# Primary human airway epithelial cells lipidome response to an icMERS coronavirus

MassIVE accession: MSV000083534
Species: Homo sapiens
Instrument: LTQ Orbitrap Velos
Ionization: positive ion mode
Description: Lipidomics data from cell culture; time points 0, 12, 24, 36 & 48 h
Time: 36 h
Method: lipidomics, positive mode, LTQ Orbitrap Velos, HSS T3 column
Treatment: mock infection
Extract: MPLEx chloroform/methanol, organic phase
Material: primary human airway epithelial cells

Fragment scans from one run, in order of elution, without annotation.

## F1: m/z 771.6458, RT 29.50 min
MZ | Height
:-: | :-:
753.5952 | 100
754.3582 | 86
687.2266 | 60
630.5914 | 55
651.5380 | 54
673.8015 | 45
401.4026 | 40
686.4841 | 40
713.7830 | 39
708.5024 | 34
652.5482 | 29
712.6385 | 28
695.6052 | 27
324.2221 | 26
684.4144 | 26
680.5215 | 24
479.3890 | 23
667.6151 | 21

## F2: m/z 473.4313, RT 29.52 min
MZ | Height
:-: | :-:
455.3130 | 100
456.2785 | 46
417.2368 | 33
286.3071 | 19
237.1898 | 16
228.1702 | 15
244.1601 | 15
413.3177 | 13
438.2998 | 12
415.2967 | 10
388.2061 | 9
314.2885 | 8
315.2155 | 7
227.1483 | 7
209.1935 | 6
399.2763 | 6
173.1729 | 6
267.2081 | 6

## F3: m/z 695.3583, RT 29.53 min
MZ | Height
:-: | :-:
102.1278 | 100
184.0733 | 12
438.2092 | 9
369.1828 | 8
164.9212 | 7
603.0426 | 6
639.3346 | 6
236.8483 | 6
114.9410 | 6
510.3516 | 6
99.0806 | 6
558.6873 | 6
269.9104 | 6
525.2103 | 5
447.0253 | 5
672.0382 | 5
518.1306 | 5
277.7983 | 5

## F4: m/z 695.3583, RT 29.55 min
MZ | Height
:-: | :-:
597.6037 | 100
677.6208 | 63
676.8882 | 51
639.4295 | 39
635.5797 | 30
634.8111 | 25
594.5580 | 22
637.4355 | 21
619.6207 | 19
537.4131 | 17
678.4858 | 17
659.7879 | 16
425.0562 | 15
536.0845 | 15
610.3983 | 15
636.4171 | 14
686.0266 | 14
507.4825 | 13

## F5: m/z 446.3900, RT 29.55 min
MZ | Height
:-: | :-:
100.1120 | 100
428.3630 | 93
123.1164 | 91
226.1789 | 90
109.1023 | 84
360.0288 | 74
95.0864 | 67
158.1965 | 64
182.0751 | 60
354.8098 | 59
241.8441 | 56
92.0572 | 48

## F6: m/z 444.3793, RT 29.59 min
MZ | Height
:-: | :-:
426.3957 | 100
359.1640 | 71
427.3283 | 61
257.3016 | 48
314.2277 | 40
300.6771 | 39
326.0123 | 37
368.3884 | 36
387.4186 | 35
356.1756 | 27
342.2616 | 27
234.2258 | 25
302.3402 | 24
384.2556 | 23
399.1992 | 23
286.3373 | 20
351.3965 | 17
149.1683 | 17

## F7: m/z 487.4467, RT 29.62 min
MZ | Height
:-: | :-:
469.4309 | 100
470.2672 | 48
445.3512 | 45
102.1025 | 37
431.4300 | 29
427.3454 | 23
429.4156 | 20
403.3108 | 16
361.3047 | 13
356.9741 | 12
442.9628 | 12
370.9167 | 12
402.2783 | 12
413.1886 | 11
343.1546 | 11
367.1857 | 11
375.2424 | 10
451.5124 | 8

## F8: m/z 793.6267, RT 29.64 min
MZ | Height
:-: | :-:
775.5813 | 100
776.7195 | 32
392.4387 | 31
784.4995 | 26
708.2616 | 24
766.3778 | 23
750.7888 | 22
709.2383 | 18
497.4713 | 16
595.5853 | 15
757.8220 | 14
732.7064 | 14
673.3107 | 13
606.9276 | 13
735.7596 | 13
523.4366 | 13
785.6276 | 13
638.4587 | 11

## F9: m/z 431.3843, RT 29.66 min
MZ | Height
:-: | :-:
244.0963 | 100
228.1470 | 48
413.3589 | 23
173.0856 | 15
227.1353 | 14
198.1780 | 10
209.1316 | 9
181.0682 | 8
163.1012 | 8
226.1464 | 7
320.9783 | 7
193.0677 | 6
272.1891 | 6
414.2779 | 6
211.1257 | 6
343.0475 | 5
175.0908 | 5
191.1406 | 5

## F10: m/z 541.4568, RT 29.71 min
MZ | Height
:-: | :-:
156.0754 | 100
523.3827 | 27
524.3118 | 19
481.5047 | 11
483.3407 | 7
201.0891 | 6
457.1204 | 5
467.3258 | 5
455.9967 | 4
506.2299 | 3
425.4164 | 3
409.3951 | 3

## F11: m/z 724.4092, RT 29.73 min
MZ | Height
:-: | :-:
706.4185 | 100
626.6312 | 92
625.5846 | 83
707.4614 | 61
637.4733 | 33
639.3737 | 25
664.5684 | 19
681.6580 | 16
599.5990 | 15
663.6306 | 14
689.5104 | 12
708.3671 | 10
640.3790 | 10
539.4819 | 10
523.4803 | 9
688.3304 | 8
603.8057 | 8
662.4955 | 7

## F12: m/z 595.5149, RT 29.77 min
MZ | Height
:-: | :-:
577.4146 | 100
511.4468 | 96
578.5327 | 91
510.3358 | 25
535.2373 | 21
537.4249 | 19
494.3692 | 17
586.4890 | 16
539.3103 | 13
549.5519 | 11
536.2931 | 11
540.4649 | 11
533.1779 | 10
552.2218 | 9
385.3172 | 9
519.5410 | 9
538.4003 | 9
532.5223 | 9

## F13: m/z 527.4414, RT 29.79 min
MZ | Height
:-: | :-:
142.0390 | 100
509.4188 | 52
510.4062 | 27
469.3930 | 12
467.4200 | 11
442.1894 | 8
435.3404 | 8
244.2543 | 7
511.2917 | 6
228.2274 | 6
173.1837 | 5
327.2011 | 5
491.4469 | 4
471.2355 | 4
443.1246 | 4
453.4120 | 4
452.5494 | 4
465.1664 | 4

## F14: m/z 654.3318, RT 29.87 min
MZ | Height
:-: | :-:
637.4017 | 100
598.3339 | 15
596.4755 | 12
635.8986 | 6
569.1783 | 6
597.3504 | 4
591.3927 | 4
638.1877 | 3

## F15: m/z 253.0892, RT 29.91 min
MZ | Height
:-: | :-:
235.2469 | 100
180.2099 | 96
138.1252 | 71
196.2067 | 68
181.2147 | 45
195.1475 | 44
153.1594 | 38
236.2274 | 35
140.1562 | 18
211.0886 | 16
178.2096 | 15
139.1199 | 15
141.1293 | 7
155.1853 | 6
193.1408 | 5
217.2229 | 4
113.1463 | 4
156.1783 | 4

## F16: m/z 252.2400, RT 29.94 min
MZ | Height
:-: | :-:
180.1969 | 100
138.1394 | 38
153.1422 | 28
140.1845 | 19
195.1982 | 12
155.1593 | 6
113.0965 | 4

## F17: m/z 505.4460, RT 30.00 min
MZ | Height
:-: | :-:
393.3912 | 100
281.2492 | 28
488.3886 | 11
487.4915 | 7
351.3708 | 4
239.1963 | 4

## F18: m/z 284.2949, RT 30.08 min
MZ | Height
:-: | :-:
266.2006 | 100
267.1799 | 73
224.2203 | 27
248.2748 | 20
202.2021 | 18
242.1724 | 17
166.1472 | 15
239.2156 | 15
227.1123 | 11
225.1035 | 9
241.0674 | 8
199.9660 | 8
156.0948 | 8
184.0782 | 7
170.1630 | 6
150.1089 | 6
111.1308 | 6
223.0636 | 6

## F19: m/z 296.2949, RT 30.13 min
MZ | Height
:-: | :-:
212.1550 | 100
226.2385 | 79
198.1935 | 78
170.1826 | 77
156.1222 | 77
128.1554 | 69
240.2839 | 65
184.1073 | 52
279.2554 | 40
97.1134 | 35
236.2601 | 31
239.2968 | 23
193.1716 | 23
213.0325 | 23
149.1765 | 19
199.1338 | 18
125.1223 | 16
100.0971 | 14

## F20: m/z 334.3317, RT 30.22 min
MZ | Height
:-: | :-:
317.3310 | 100
299.2979 | 25
278.3380 | 12
252.2529 | 10
316.3274 | 10
238.2483 | 9
264.2667 | 9
224.2258 | 8
123.1145 | 7
250.2356 | 7
212.2640 | 6
210.2244 | 6
198.2158 | 6
226.2760 | 6
184.0518 | 5
196.2502 | 4
135.0579 | 3
137.0722 | 3

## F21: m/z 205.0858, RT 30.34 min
MZ | Height
:-: | :-:
149.0349 | 100
135.1443 | 41
187.2310 | 40
163.1801 | 36
145.1379 | 13
121.1413 | 6
164.1516 | 6
85.1004 | 6
159.1559 | 6
105.1269 | 4
148.1202 | 4
146.1823 | 3

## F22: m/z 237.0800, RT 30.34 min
MZ | Height
:-: | :-:
195.0361 | 100
116.9682 | 52
237.0833 | 14
134.9787 | 8

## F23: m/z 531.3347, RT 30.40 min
MZ | Height
:-: | :-:
475.2597 | 100
309.1608 | 80
443.2339 | 27
441.2561 | 20
419.1982 | 18
418.2907 | 14
253.0981 | 9
345.1238 | 8
191.1425 | 7
361.2675 | 7
293.1304 | 6
305.0930 | 5
363.1334 | 5
95.0858 | 5
401.1851 | 4
387.1716 | 4
206.1643 | 4
499.2977 | 4

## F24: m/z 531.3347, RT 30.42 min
MZ | Height
:-: | :-:
475.2804 | 100
531.3312 | 16
513.3038 | 15
441.4572 | 6
475.9798 | 6
514.4595 | 4
446.3455 | 4
418.3978 | 4
473.4106 | 4
471.2484 | 4

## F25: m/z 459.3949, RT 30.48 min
MZ | Height
:-: | :-:
403.2399 | 100
441.3884 | 59
442.3352 | 49
339.3218 | 17
328.4051 | 16
399.4098 | 13
415.3175 | 11
423.4228 | 10
375.3174 | 9
333.3647 | 8
332.4020 | 8
401.3661 | 7
404.2922 | 7
385.3329 | 6
443.3412 | 6
424.4096 | 6
361.3089 | 5
402.3585 | 5

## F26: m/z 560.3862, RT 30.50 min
MZ | Height
:-: | :-:
542.5380 | 100
543.4272 | 90
500.4171 | 56
541.8304 | 36
473.3486 | 34
525.4388 | 34
497.1395 | 27
270.2687 | 21
502.4662 | 19
517.3711 | 18
499.3005 | 16
475.1123 | 13
516.5049 | 12
514.2252 | 12
397.4452 | 11
475.9580 | 11
458.4713 | 10
515.4592 | 9

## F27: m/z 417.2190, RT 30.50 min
MZ | Height
:-: | :-:
361.1564 | 100
417.2186 | 67
305.0935 | 33
319.1094 | 13
263.0466 | 11
363.1716 | 7
307.1089 | 7
375.1718 | 5

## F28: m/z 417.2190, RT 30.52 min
MZ | Height
:-: | :-:
361.1873 | 100
399.3534 | 12
363.1848 | 11
375.1893 | 9
319.1067 | 6
305.0821 | 4
381.3870 | 4
400.3208 | 3

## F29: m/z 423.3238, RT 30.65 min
MZ | Height
:-: | :-:
405.3391 | 100
367.3202 | 14
377.3300 | 13
363.3533 | 13
387.3643 | 9
406.3339 | 8
311.2805 | 6
395.4320 | 5
140.1324 | 5
349.3645 | 4
365.3376 | 4
379.2747 | 3
293.2524 | 3

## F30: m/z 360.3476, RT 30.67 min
MZ | Height
:-: | :-:
191.1064 | 100
192.1095 | 34
342.2789 | 30
115.0755 | 5
97.0650 | 5
109.1011 | 5
128.9532 | 5
341.3618 | 4
95.0853 | 4
187.1125 | 4
297.3349 | 4
150.0551 | 4
163.0757 | 4
123.1166 | 3

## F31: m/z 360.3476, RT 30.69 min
MZ | Height
:-: | :-:
115.0638 | 100
305.0936 | 46
85.1077 | 23
342.3908 | 19
97.0720 | 15
343.2513 | 10
307.1977 | 8
191.1234 | 7
319.1832 | 7
325.3025 | 5
125.1408 | 5
141.1361 | 4
139.1771 | 4
129.0738 | 3
155.1023 | 3
263.0963 | 3
123.1317 | 3

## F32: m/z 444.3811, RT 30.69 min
MZ | Height
:-: | :-:
427.3395 | 100
426.3366 | 28
311.2942 | 19
300.3259 | 6
325.3323 | 6
317.2241 | 5
318.2257 | 5
128.9536 | 5
100.1126 | 5
109.1010 | 5
328.3188 | 5
426.4306 | 4
95.0858 | 4
103.0764 | 4
301.1985 | 4
201.1224 | 3
194.0483 | 3
196.1327 | 3

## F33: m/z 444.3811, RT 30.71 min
MZ | Height
:-: | :-:
426.3223 | 100
427.3178 | 67
386.3302 | 13
384.2494 | 12
359.1807 | 11
385.4518 | 9
409.3203 | 9
311.3431 | 8
381.1451 | 8
428.1739 | 7
223.2636 | 7
408.2533 | 6
318.3093 | 6
175.1226 | 5
359.9782 | 5
300.2893 | 5
240.1949 | 5
371.3755 | 5

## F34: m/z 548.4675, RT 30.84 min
MZ | Height
:-: | :-:
270.2896 | 100
530.4477 | 30
531.4695 | 15
270.9022 | 8
488.5627 | 8
489.3282 | 5
461.4563 | 5
463.2824 | 5
279.1894 | 4
512.6143 | 4
490.4558 | 3
487.5082 | 3

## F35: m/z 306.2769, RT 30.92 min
MZ | Height
:-: | :-:
166.1273 | 100
288.2122 | 91
289.0936 | 57
287.2393 | 36
250.2555 | 30
246.2590 | 26
243.1274 | 26
262.3087 | 25
170.0877 | 16
221.0904 | 15
137.1198 | 13
278.2278 | 13
220.2039 | 13
180.2249 | 12
95.1195 | 12
236.2098 | 11
151.0993 | 11
231.2071 | 11

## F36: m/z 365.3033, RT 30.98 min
MZ | Height
:-: | :-:
365.3027 | 100
347.3232 | 13
307.2392 | 3
277.2964 | 2
123.0787 | 2
329.3705 | 2
111.0381 | 1
291.3142 | 1
348.2795 | 1
97.1050 | 1
297.2315 | 1
305.2761 | 1
239.2213 | 1
109.1469 | 1
319.2812 | 1
309.3083 | 1
165.1727 | 1
323.2921 | 1

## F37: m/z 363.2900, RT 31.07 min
MZ | Height
:-: | :-:
345.3039 | 100
247.1057 | 90
307.2598 | 51
149.0377 | 18
265.2447 | 17
223.2358 | 14
305.3040 | 13
303.2329 | 12
346.2171 | 12
237.2331 | 11
251.2452 | 11
321.3745 | 9
306.3582 | 8
151.0806 | 8
195.1532 | 7
179.1888 | 6
293.2910 | 6
235.1956 | 5

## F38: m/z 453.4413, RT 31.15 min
MZ | Height
:-: | :-:
435.3759 | 100
436.3086 | 65
233.0770 | 49
393.2672 | 30
191.1058 | 27
379.3402 | 21
397.2830 | 20
417.2838 | 12
395.3033 | 11
407.3737 | 11
369.1255 | 10
365.2516 | 9
244.1133 | 8
418.2502 | 7
321.2320 | 7
434.5082 | 7
425.4103 | 6
227.2269 | 6

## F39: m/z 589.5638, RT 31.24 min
MZ | Height
:-: | :-:
502.4970 | 100
571.4138 | 77
529.4987 | 45
572.3967 | 29
504.4357 | 25
533.3426 | 21
527.2224 | 19
531.5062 | 18
581.1842 | 15
553.3832 | 15
551.3609 | 14
441.3154 | 13
543.4281 | 13
557.4546 | 12
306.2133 | 12
530.3141 | 11
458.2792 | 11
491.3988 | 11

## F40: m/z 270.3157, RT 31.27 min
MZ | Height
:-: | :-:
252.2169 | 100
253.2404 | 46
228.2751 | 33
210.1559 | 22
206.9392 | 19
170.1426 | 16
234.2415 | 15
224.2313 | 12
123.9119 | 11
235.2636 | 10
242.1602 | 9
127.1665 | 9
168.9120 | 9
172.1783 | 8
113.1421 | 8
199.9870 | 7
211.1677 | 6
109.1170 | 5

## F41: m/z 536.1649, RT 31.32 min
MZ | Height
:-: | :-:
299.0616 | 100
281.0509 | 64
149.0448 | 54
415.0362 | 44
344.9762 | 20
167.0552 | 17
359.0280 | 14
221.0839 | 12
223.0633 | 10
341.0176 | 8
239.0943 | 6
326.9661 | 3
225.0424 | 3

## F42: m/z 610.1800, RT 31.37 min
MZ | Height
:-: | :-:
355.0699 | 100
311.2944 | 38
221.0840 | 19
299.0618 | 14
285.0096 | 12
239.0946 | 11
415.0361 | 10
281.0510 | 10
149.0448 | 9
400.9851 | 5
418.9954 | 5
489.0558 | 4
525.3862 | 3

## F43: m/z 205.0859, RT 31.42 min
MZ | Height
:-: | :-:
149.0799 | 100
135.1634 | 57
163.1693 | 47
188.1502 | 20
164.0360 | 17
104.1044 | 8
111.9147 | 5
148.0941 | 5
126.9530 | 5
110.1037 | 4
105.0239 | 3
107.0474 | 3

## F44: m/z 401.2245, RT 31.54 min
MZ | Height
:-: | :-:
401.2237 | 100
345.1614 | 23
383.3307 | 9
311.2942 | 2
289.0983 | 2
365.3209 | 1
95.0856 | 1
175.1116 | 1

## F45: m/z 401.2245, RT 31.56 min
MZ | Height
:-: | :-:
383.3311 | 100
345.1768 | 85
311.2798 | 8
382.4335 | 7
346.1115 | 6
193.1125 | 6
365.2909 | 5
384.1856 | 5
343.2540 | 4
289.1356 | 4
355.3625 | 4
233.2245 | 4
300.3377 | 4
275.1545 | 3
235.1615 | 3

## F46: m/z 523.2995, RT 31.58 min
MZ | Height
:-: | :-:
401.1929 | 100
325.1631 | 37
116.9943 | 12
505.2242 | 9
193.0340 | 8
221.0793 | 8
309.1383 | 7

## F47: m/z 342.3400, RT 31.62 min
MZ | Height
:-: | :-:
324.3667 | 100
325.3671 | 36
282.3189 | 14
314.3404 | 8
283.2923 | 5
312.3869 | 4

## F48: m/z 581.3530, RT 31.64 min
MZ | Height
:-: | :-:
525.3155 | 100
563.5667 | 74
564.5174 | 33
521.3245 | 32
520.3948 | 23
523.2520 | 20
496.3325 | 20
562.4975 | 18
526.2776 | 12
519.3309 | 12
507.3023 | 10
461.3476 | 10
573.2646 | 10
537.4492 | 9
522.3970 | 9
545.3871 | 9
479.4250 | 8
565.3593 | 7

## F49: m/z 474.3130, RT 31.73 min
MZ | Height
:-: | :-:
457.3660 | 100
418.2671 | 79
325.2952 | 17
362.1796 | 6
456.4824 | 5
417.3886 | 4

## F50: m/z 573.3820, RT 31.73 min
MZ | Height
:-: | :-:
116.1070 | 100
100.1121 | 16
117.1102 | 15
402.2191 | 5
286.3085 | 5
197.0778 | 4
368.9951 | 4
243.2085 | 4
123.0426 | 4

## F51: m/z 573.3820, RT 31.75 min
MZ | Height
:-: | :-:
555.2928 | 100
556.3958 | 51
513.3172 | 21
564.3597 | 17
515.3251 | 17
514.5410 | 15
529.2415 | 14
447.2081 | 13
538.2198 | 12
537.3759 | 11
474.4245 | 11
517.4471 | 10
527.5927 | 8
516.7249 | 8
488.2131 | 6
475.4987 | 6
343.2720 | 6
530.3248 | 6

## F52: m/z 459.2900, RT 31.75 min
MZ | Height
:-: | :-:
403.2312 | 100
402.2271 | 37
347.1672 | 12
346.1647 | 7
441.2563 | 5
440.3491 | 4

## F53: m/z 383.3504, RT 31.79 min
MZ | Height
:-: | :-:
109.0814 | 100
365.3689 | 89
127.0869 | 61
366.3596 | 12
341.3023 | 8
337.3139 | 5
354.4377 | 5
123.1467 | 4
253.2801 | 4
309.2086 | 3

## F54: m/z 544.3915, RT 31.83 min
MZ | Height
:-: | :-:
432.4369 | 100
405.4322 | 48
457.3220 | 14
526.4413 | 9
431.4626 | 8
527.2918 | 7
140.1208 | 5
293.2406 | 4

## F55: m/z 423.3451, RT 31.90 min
MZ | Height
:-: | :-:
405.3888 | 100
363.2961 | 11
387.3678 | 9
367.3811 | 7
339.1041 | 7
319.3255 | 7
381.2761 | 7
365.2743 | 5
406.2856 | 4
307.2885 | 4
333.3568 | 4
349.3233 | 3
359.2746 | 3
140.1484 | 3

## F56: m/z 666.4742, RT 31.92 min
MZ | Height
:-: | :-:
210.1637 | 100
648.4875 | 22
581.4673 | 15
138.1262 | 15
649.4138 | 15
551.6489 | 11
311.2192 | 8
631.4245 | 6
630.3559 | 5
622.3201 | 5
542.6846 | 5
608.4921 | 4
549.7610 | 3
153.1500 | 3
582.2125 | 3
607.4343 | 3

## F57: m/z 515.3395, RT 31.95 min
MZ | Height
:-: | :-:
459.2649 | 100
441.2557 | 34
403.2033 | 25
347.1397 | 6
401.2176 | 5
497.3157 | 5
385.1947 | 5
195.0038 | 4
257.1513 | 4
96.8868 | 4
262.7127 | 4
407.6822 | 4
378.1446 | 4
422.2205 | 3

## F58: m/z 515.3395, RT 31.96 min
MZ | Height
:-: | :-:
459.3168 | 100
497.2309 | 36
441.2500 | 20
498.2433 | 19
455.1583 | 9
430.2097 | 7
457.4566 | 6
395.4621 | 4
460.4229 | 3
389.3613 | 3

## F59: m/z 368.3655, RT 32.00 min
MZ | Height
:-: | :-:
340.3925 | 100
350.3427 | 31
295.3693 | 5
351.3181 | 5
282.3280 | 3

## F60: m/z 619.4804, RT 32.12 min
MZ | Height
:-: | :-:
184.0793 | 100
601.5738 | 18
619.4750 | 16
310.3803 | 6
561.4258 | 4

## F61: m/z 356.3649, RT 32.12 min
MZ | Height
:-: | :-:
338.3416 | 100
295.2996 | 14
103.0753 | 8
286.0095 | 7
97.1012 | 5
95.0855 | 5
267.2681 | 4
339.3248 | 4
310.3473 | 4
309.3152 | 4
109.1012 | 4
104.0786 | 3
310.3101 | 3

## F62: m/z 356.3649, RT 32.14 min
MZ | Height
:-: | :-:
338.3177 | 100
339.3252 | 16
295.3642 | 7

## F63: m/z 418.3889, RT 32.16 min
MZ | Height
:-: | :-:
130.9911 | 100
400.3827 | 30
113.0009 | 22
401.3707 | 16
362.2955 | 10
95.0778 | 8
383.3822 | 5
111.0824 | 5
297.2850 | 5
131.9918 | 5
97.0165 | 5
372.4327 | 4
359.3128 | 3
141.1835 | 3
357.7379 | 3
149.1352 | 3
360.3987 | 3
123.0989 | 3

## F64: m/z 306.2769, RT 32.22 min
MZ | Height
:-: | :-:
288.1699 | 100
289.1856 | 46
246.0474 | 37
222.1400 | 12
189.1029 | 11
248.1910 | 11
249.2625 | 10
166.0744 | 10
204.1586 | 9
221.1706 | 8
208.2492 | 8
207.1880 | 7
261.3111 | 6
228.2554 | 6
176.9660 | 5
247.1810 | 5
254.9596 | 5
138.8813 | 5

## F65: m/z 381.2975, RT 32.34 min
MZ | Height
:-: | :-:
363.3695 | 100
123.0791 | 23
345.3967 | 17
362.3596 | 14
321.1649 | 13
335.3532 | 9
137.1034 | 7
125.1311 | 6
279.2552 | 6
364.3833 | 6
325.2863 | 5
323.3606 | 5
151.1077 | 5
109.1321 | 5
207.2024 | 5
165.1486 | 5
265.2672 | 5
249.2392 | 5

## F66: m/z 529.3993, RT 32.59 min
MZ | Height
:-: | :-:
511.4133 | 100
512.2576 | 41
473.4432 | 31
487.3880 | 30
471.5379 | 26
469.4220 | 19
493.4155 | 19
409.1631 | 12
485.4650 | 12
444.0577 | 12
398.4752 | 11
455.4071 | 11
403.4187 | 10
283.3328 | 8
329.2706 | 8
441.4899 | 7
335.1657 | 7
494.3007 | 7

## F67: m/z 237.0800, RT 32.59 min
MZ | Height
:-: | :-:
195.0360 | 100
116.9681 | 52
237.0831 | 15
134.9786 | 8

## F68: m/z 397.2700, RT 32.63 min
MZ | Height
:-: | :-:
379.3289 | 100
323.2567 | 64
378.3537 | 41
341.3055 | 24
151.0969 | 22
380.3459 | 20
337.3276 | 20
193.2003 | 18
361.3471 | 18
234.2040 | 18
123.0676 | 16
125.1298 | 15
338.3398 | 15
166.1648 | 14
360.4292 | 14
352.4150 | 14
369.4468 | 14
180.2042 | 13

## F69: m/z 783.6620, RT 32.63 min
MZ | Height
:-: | :-:
184.0731 | 100
146.9818 | 42
185.0769 | 12
578.5209 | 10
600.5084 | 5
323.2282 | 4
263.9846 | 4
606.1324 | 3
622.8027 | 3
295.7822 | 3
494.0346 | 3
114.0633 | 3
239.0418 | 3
723.4360 | 3
180.8879 | 3
95.0855 | 3

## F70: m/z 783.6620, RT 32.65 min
MZ | Height
:-: | :-:
724.5785 | 100
765.5491 | 24
725.6284 | 21
723.4951 | 19
600.6019 | 14
425.3549 | 13
747.5183 | 11
499.3339 | 8
745.6490 | 6
766.4280 | 6
698.3561 | 5
696.6512 | 5
642.6669 | 5
184.1028 | 5
685.6178 | 5
574.4607 | 5
498.1483 | 4
739.0829 | 4

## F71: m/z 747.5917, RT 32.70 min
MZ | Height
:-: | :-:
407.3496 | 100
481.4414 | 27
406.3763 | 19
463.3654 | 16
629.7433 | 14
408.3372 | 11

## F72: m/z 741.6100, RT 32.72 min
MZ | Height
:-: | :-:
383.1814 | 100
457.2143 | 70
477.2276 | 51
184.0736 | 47
629.4792 | 37
703.5220 | 37
381.2979 | 37
643.5249 | 33
459.2177 | 29
631.4835 | 16
711.7349 | 15
170.1209 | 15
175.1859 | 15
168.0172 | 15
333.1302 | 15
162.8736 | 14
191.8390 | 14
668.3162 | 13

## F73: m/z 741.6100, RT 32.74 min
MZ | Height
:-: | :-:
706.7008 | 100
703.6168 | 20
724.6295 | 18
723.5220 | 17
683.5883 | 12
440.4297 | 12
457.3081 | 11
682.6487 | 8
705.7207 | 8
681.5175 | 8
643.6370 | 5
459.3072 | 4
607.7003 | 3
707.7148 | 3
698.4331 | 3

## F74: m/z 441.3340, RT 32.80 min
MZ | Height
:-: | :-:
423.3807 | 100
385.3504 | 71
315.1138 | 39
328.3898 | 31
381.3111 | 27
382.2882 | 23
424.2939 | 22
195.0487 | 18
339.2016 | 13
422.6681 | 12
383.3085 | 12
400.2804 | 11
405.3349 | 10
287.2795 | 9
185.0242 | 9
233.1302 | 8
341.2869 | 8
155.0611 | 8
